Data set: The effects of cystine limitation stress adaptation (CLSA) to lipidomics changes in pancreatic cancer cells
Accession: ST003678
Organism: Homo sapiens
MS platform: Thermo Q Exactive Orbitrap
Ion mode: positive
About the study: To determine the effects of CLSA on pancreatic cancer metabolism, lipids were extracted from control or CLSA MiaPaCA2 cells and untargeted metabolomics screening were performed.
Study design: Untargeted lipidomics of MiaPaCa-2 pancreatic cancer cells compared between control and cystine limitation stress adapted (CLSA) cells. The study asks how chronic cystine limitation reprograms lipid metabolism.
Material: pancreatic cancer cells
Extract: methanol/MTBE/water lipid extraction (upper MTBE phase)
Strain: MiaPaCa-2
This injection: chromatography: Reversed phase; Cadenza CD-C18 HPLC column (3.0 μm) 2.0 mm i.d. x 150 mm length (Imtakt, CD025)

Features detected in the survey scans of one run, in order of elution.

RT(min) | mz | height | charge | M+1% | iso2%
7.48 | 246.170 | 1.4e6 | - | - | -
7.48 | 336.238 | 9.5e5 | - | - | -
7.48 | 284.295 | 6.1e5 | - | - | -
7.48 | 269.099 | 3.2e5 | - | - | -
7.51 | 270.279 | 4.4e5 | - | - | -
7.55 | 424.342 | 7.1e5 | - | - | -
7.55 | 452.395 | 3.8e5 | - | - | -
7.59 | 436.355 | 3.6e6 | 1 | 20 | -
7.59 | 320.243 | 4.6e5 | - | - | -
7.59 | 608.364 | 3.4e5 | - | - | -
7.59 | 274.238 | 3.3e5 | - | - | -
7.64 | 241.143 | 3.3e5 | - | - | -
7.67 | 144.175 | 4.8e6 | - | - | -
7.67 | 300.217 | 7.6e5 | - | - | -
7.67 | 548.343 | 6.5e5 | - | - | -
7.67 | 430.389 | 3.7e5 | - | - | -
7.67 | 504.281 | 3.6e5 | - | - | -
7.69 | 404.301 | 1.0e6 | 1 | 37 | -
7.69 | 153.091 | 7.6e5 | - | - | -
7.69 | 308.170 | 5.1e5 | - | - | -
7.69 | 490.265 | 4.2e5 | - | - | -
7.69 | 496.312 | 3.9e5 | - | - | -
7.69 | 362.290 | 3.5e5 | - | - | -
7.69 | 426.234 | 3.4e5 | - | - | -
7.69 | 606.385 | 3.3e5 | - | - | -
7.69 | 379.282 | 3.2e5 | - | - | -
7.74 | 390.285 | 3.1e6 | - | - | -
7.74 | 446.311 | 2.7e6 | - | - | -
7.74 | 320.207 | 2.1e6 | 1 | 19 | -
7.74 | 302.233 | 1.5e6 | - | - | -
7.74 | 463.310 | 1.2e6 | - | - | -
7.74 | 416.301 | 9.8e5 | - | - | -
7.74 | 490.338 | 8.3e5 | - | - | -
7.74 | 357.300 | 7.8e5 | - | - | -
7.74 | 377.237 | 7.7e5 | - | - | -
7.74 | 328.212 | 7.7e5 | - | - | -
7.74 | 329.005 | 6.5e5 | - | - | -
7.74 | 377.272 | 5.9e5 | - | - | -
7.74 | 349.242 | 5.4e5 | - | - | -
7.74 | 392.301 | 5.1e5 | - | - | -
7.74 | 375.330 | 4.8e5 | - | - | -
7.74 | 408.368 | 3.9e5 | - | - | -
7.74 | 400.233 | 3.8e5 | - | - | -
7.74 | 416.228 | 3.8e5 | - | - | -
7.74 | 568.333 | 3.5e5 | - | - | -
7.74 | 446.238 | 3.5e5 | - | - | -
7.74 | 258.134 | 3.4e5 | - | - | -
7.74 | 236.149 | 3.3e5 | - | - | -
7.77 | 362.254 | 3.9e6 | - | - | -
7.77 | 346.222 | 2.5e6 | - | - | -
7.77 | 288.217 | 2.2e6 | - | - | -
7.77 | 364.269 | 1.0e6 | - | - | -
7.77 | 276.181 | 9.0e5 | - | - | -
7.77 | 408.296 | 8.4e5 | - | - | -
7.77 | 448.255 | 7.9e5 | - | - | -
7.77 | 333.210 | 4.4e5 | - | - | -
7.77 | 378.300 | 3.6e5 | - | - | -
7.81 | 524.371 | 5.3e6 | 1 | 28 | -
7.81 | 298.347 | 1.1e6 | - | - | -
7.81 | 400.379 | 8.3e5 | - | - | -
7.81 | 284.331 | 7.0e5 | - | - | -
7.81 | 450.358 | 5.4e5 | - | - | -
7.81 | 564.338 | 4.1e5 | - | - | -
7.81 | 292.212 | 3.9e5 | - | - | -
7.81 | 530.333 | 3.4e5 | - | - | -
7.85 | 290.196 | 1.6e6 | - | - | -
7.85 | 418.244 | 1.0e6 | - | - | -
7.85 | 308.207 | 1.0e6 | - | - | -
7.85 | 550.387 | 9.2e5 | - | - | -
7.85 | 264.181 | 5.9e5 | - | - | -
7.85 | 351.257 | 4.9e5 | - | - | -
7.85 | 388.342 | 4.0e5 | - | - | -
7.85 | 225.112 | 3.3e5 | - | - | -
7.87 | 394.280 | 4.0e5 | - | - | -
7.87 | 231.123 | 3.8e5 | - | - | -
7.87 | 303.200 | 3.7e5 | - | - | -
7.91 | 335.189 | 1.3e6 | - | - | -
7.91 | 504.317 | 7.7e5 | - | - | -
7.91 | 346.186 | 5.4e5 | - | - | -
7.96 | 364.233 | 2.7e6 | - | - | -
7.96 | 405.245 | 2.5e6 | - | - | -
7.96 | 504.354 | 9.7e5 | - | - | -
7.96 | 227.128 | 6.6e5 | - | - | -
7.96 | 552.338 | 5.6e5 | - | - | -
7.96 | 538.359 | 5.3e5 | - | - | -
7.96 | 356.280 | 5.1e5 | - | - | -
7.98 | 420.259 | 3.0e6 | - | - | -
7.98 | 379.216 | 1.1e6 | - | - | -
7.98 | 449.294 | 8.0e5 | - | - | -
7.98 | 434.312 | 7.5e5 | - | - | -
7.98 | 494.333 | 6.7e5 | - | - | -
7.98 | 302.160 | 6.7e5 | - | - | -
7.98 | 339.141 | 6.5e5 | - | - | -
7.98 | 473.366 | 6.2e5 | - | - | -
7.98 | 413.178 | 5.1e5 | - | - | -
7.98 | 550.322 | 4.8e5 | - | - | -
7.98 | 479.305 | 4.5e5 | - | - | -
7.98 | 270.279 | 4.5e5 | - | - | -
7.98 | 327.141 | 4.1e5 | - | - | -
7.98 | 202.144 | 4.1e5 | - | - | -
7.98 | 383.168 | 3.8e5 | - | - | -
7.98 | 397.183 | 3.8e5 | - | - | -
7.98 | 406.207 | 3.7e5 | - | - | -
7.98 | 574.486 | 3.6e5 | - | - | -
7.98 | 459.221 | 3.4e5 | - | - | -
8.04 | 406.280 | 4.6e6 | - | - | -
8.04 | 436.254 | 2.0e6 | - | - | -
8.04 | 420.296 | 1.9e6 | - | - | -
8.04 | 334.222 | 1.8e6 | - | - | -
8.04 | 353.266 | 1.5e6 | - | - | -
8.04 | 363.221 | 1.0e6 | 1 | 17 | -
8.04 | 372.238 | 1.0e6 | - | - | -
8.04 | 331.284 | 9.4e5 | - | - | -
8.04 | 450.307 | 8.9e5 | - | - | -
8.04 | 388.233 | 7.8e5 | - | - | -
8.04 | 532.348 | 6.2e5 | - | - | -
8.04 | 294.192 | 5.9e5 | - | - | -
8.04 | 393.231 | 4.5e5 | - | - | -
8.04 | 423.278 | 4.4e5 | - | - | -
8.04 | 610.380 | 4.4e5 | - | - | -
8.04 | 516.354 | 4.4e5 | - | - | -
8.04 | 366.212 | 4.3e5 | - | - | -
8.04 | 462.342 | 4.2e5 | - | - | -
8.04 | 295.115 | 4.1e5 | - | - | -
8.04 | 683.543 | 4.0e5 | - | - | -
8.04 | 341.157 | 3.8e5 | - | - | -
8.04 | 461.294 | 3.7e5 | - | - | -
8.04 | 548.307 | 3.7e5 | - | - | -
8.08 | 348.311 | 3.0e6 | 1 | 27 | -
8.08 | 182.985 | 1.3e6 | - | - | -
8.08 | 350.217 | 1.1e6 | - | - | -
8.08 | 473.431 | 7.3e5 | - | - | -
8.08 | 386.326 | 5.7e5 | - | - | -
8.08 | 190.107 | 3.5e5 | - | - | -
8.08 | 458.275 | 3.3e5 | - | - | -
8.13 | 228.196 | 1.2e6 | - | - | -
8.13 | 347.226 | 5.2e5 | - | - | -
8.16 | 374.290 | 1.1e6 | - | - | -
8.16 | 445.400 | 8.6e5 | - | - | -
8.16 | 209.154 | 4.3e5 | - | - | -
8.16 | 438.234 | 4.0e5 | - | - | -
8.16 | 474.343 | 3.5e5 | - | - | -
8.16 | 486.306 | 3.4e5 | - | - | -
8.16 | 387.257 | 3.2e5 | - | - | -
8.20 | 487.447 | 2.0e6 | 1 | 32 | -
8.20 | 435.279 | 6.4e5 | - | - | -
8.20 | 459.415 | 5.7e5 | - | - | -
8.20 | 365.237 | 5.3e5 | - | - | -
8.20 | 385.183 | 3.4e5 | - | - | -
8.23 | 274.201 | 1.4e6 | - | - | -
8.23 | 502.338 | 6.2e5 | - | - | -
8.23 | 594.385 | 5.8e5 | - | - | -
8.23 | 286.201 | 4.9e5 | - | - | -
8.23 | 458.420 | 4.1e5 | - | - | -
8.23 | 578.354 | 4.1e5 | - | - | -
8.23 | 560.343 | 3.5e5 | - | - | -
8.27 | 374.326 | 4.2e6 | - | - | -
8.27 | 460.327 | 1.1e6 | - | - | -
8.27 | 375.257 | 8.5e5 | - | - | -
8.27 | 444.332 | 5.1e5 | - | - | -
8.27 | 472.291 | 3.4e5 | - | - | -
8.27 | 442.280 | 3.4e5 | - | - | -
8.31 | 482.324 | 3.0e6 | 1 | 25 | -
8.31 | 444.296 | 8.8e5 | - | - | -
8.31 | 379.282 | 7.7e5 | - | - | -
8.31 | 152.071 | 5.8e5 | - | - | -
8.31 | 578.390 | 4.9e5 | - | - | -
8.31 | 307.195 | 4.8e5 | - | - | -
8.31 | 314.342 | 4.8e5 | - | - | -
8.31 | 184.986 | 3.4e5 | - | - | -
8.31 | 414.249 | 3.3e5 | - | - | -
8.33 | 276.144 | 7.0e5 | - | - | -
8.37 | 375.330 | 9.5e5 | - | - | -
8.37 | 357.300 | 6.0e5 | - | - | -
8.37 | 250.129 | 3.4e5 | - | - | -
8.37 | 407.247 | 3.2e5 | - | - | -
8.40 | 144.175 | 4.4e6 | - | - | -
8.40 | 604.369 | 4.1e5 | - | - | -
8.43 | 290.160 | 2.8e6 | - | - | -
8.43 | 348.238 | 2.5e6 | - | - | -
8.43 | 316.212 | 1.5e6 | 1 | 19 | -
8.43 | 272.186 | 8.4e5 | - | - | -
8.43 | 490.301 | 7.3e5 | - | - | -
8.43 | 330.191 | 6.6e5 | - | - | -
8.43 | 318.264 | 5.0e5 | - | - | -
8.43 | 560.379 | 3.5e5 | - | - | -
8.46 | 314.232 | 8.0e5 | - | - | -
8.46 | 437.258 | 5.2e5 | - | - | -
8.46 | 474.270 | 4.4e5 | - | - | -
8.50 | 393.268 | 6.1e5 | - | - | -
8.50 | 220.118 | 4.0e5 | - | - | -
8.53 | 374.254 | 3.4e6 | - | - | -
8.53 | 302.196 | 1.6e6 | 1 | 20 | -
8.53 | 566.317 | 3.5e5 | - | - | -
8.56 | 414.285 | 6.5e5 | - | - | -
8.56 | 482.260 | 6.3e5 | - | - | -
8.56 | 248.186 | 4.0e5 | - | - | -
8.56 | 289.220 | 4.0e5 | - | - | -
8.56 | 195.138 | 3.6e5 | - | - | -
8.63 | 386.254 | 1.2e6 | - | - | -
